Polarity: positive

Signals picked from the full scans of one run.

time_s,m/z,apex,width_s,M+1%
1095,145.931,4.4e1,6,-
1095,108.961,1.0e1,2,-
1096,263.867,3.0e1,5,-
1096,144.931,1.5e1,5,-
1096,139.963,6.3e1,8,-
1096,186.955,5.6e1,27,-
1096,334.868,3.3e1,4,-
1097,140.953,1.3e1,4,-
1099,142.958,4.1e1,6,-
1099,154.960,1.4e1,3,-
1100,126.956,1.4e1,5,-
1100,143.956,3.9e1,7,-
1101,153.948,1.1e1,4,-
1101,235.872,1.0e1,4,-
1102,142.961,4.5e1,7,-
1103,263.862,3.2e1,10,-
1103,135.943,1.8e1,7,-
1103,154.971,3.3e1,2,-
1104,118.944,2.0e1,8,-
1104,107.953,1.4e1,5,-
1104,159.966,3.5e1,7,-
1104,195.913,1.0e1,4,-
1104,339.825,1.0e1,3,-
1105,258.881,6.2e1,4,-
1105,114.968,3.2e1,6,-
1105,131.967,9.3e0,6,-
1105,154.966,2.1e1,2,-
1106,414.738,2.6e1,5,-
1106,100.931,1.0e1,4,-
1106,118.940,2.7e1,9,-
1106,117.939,2.4e1,4,-
1106,149.952,1.0e1,5,-
1107,310.838,1.6e1,5,-
1108,246.859,2.6e1,4,-
1108,112.958,2.2e1,4,-
1108,195.916,1.3e1,3,-
1108,187.944,9.1e0,4,-
1108,115.966,2.4e1,6,-
1108,414.745,2.3e1,5,-
1109,408.774,1.7e1,6,-
1109,101.966,9.1e0,6,-
1110,142.961,3.8e1,7,-
1110,111.967,1.9e1,2,-
1110,149.948,1.0e1,6,-
1111,118.943,3.4e1,7,-
1111,338.839,2.2e1,4,-
1114,107.947,1.3e1,5,-
1114,112.957,1.2e1,6,-
1114,234.942,1.0e1,5,-
1115,118.940,3.8e1,5,-
1115,142.958,3.6e1,13,-
1116,111.971,1.6e1,13,-
1116,156.970,1.0e1,4,-
1117,146.936,1.9e1,6,-
1117,159.966,3.1e1,15,-
1118,143.959,4.2e1,16,-
1118,182.973,2.1e1,6,-
1118,154.968,1.3e1,11,-
1119,210.922,9.1e0,6,-
1120,139.962,2.9e1,8,-
1120,246.858,1.9e1,6,-
1120,262.856,1.3e1,5,-
1120,156.962,9.1e0,2,-
1122,287.882,9.1e0,3,-
1123,193.918,2.6e1,11,-
1123,258.887,2.9e1,4,-
1124,130.967,4.6e1,5,-
1125,107.948,1.5e1,5,-
1125,408.775,1.3e1,8,-
1126,112.952,1.0e1,8,-
1127,142.961,2.2e1,4,-
1128,145.933,4.3e1,9,-
1129,118.942,5.3e1,49,-
1130,107.955,1.8e1,5,-
1130,143.960,3.4e1,6,-
1131,246.861,1.5e1,6,-
1132,135.944,3.0e1,3,-
1134,139.962,2.5e1,16,-
1136,145.928,4.4e1,14,-
1136,100.930,1.9e1,10,-
1137,159.966,1.5e1,6,-
1138,142.959,3.1e1,3,-
1140,128.949,5.1e1,13,-
1140,114.961,1.5e1,3,-
1140,100.931,1.4e1,8,-
1141,146.937,1.6e1,11,-
1144,142.957,1.9e1,4,-
1144,128.953,3.9e1,4,-
1144,112.958,1.2e1,11,-
1145,246.853,1.1e1,10,-
1146,135.944,3.3e1,18,-
1146,182.978,9.1e0,4,-
1151,139.966,2.0e1,4,-
1151,408.792,1.3e1,5,-
1152,107.952,1.9e1,5,-
1154,128.950,4.4e1,15,-
1154,100.928,1.1e1,6,-
1155,142.961,2.0e1,13,-
1155,163.942,1.3e1,4,-
1155,182.949,1.0e1,4,-
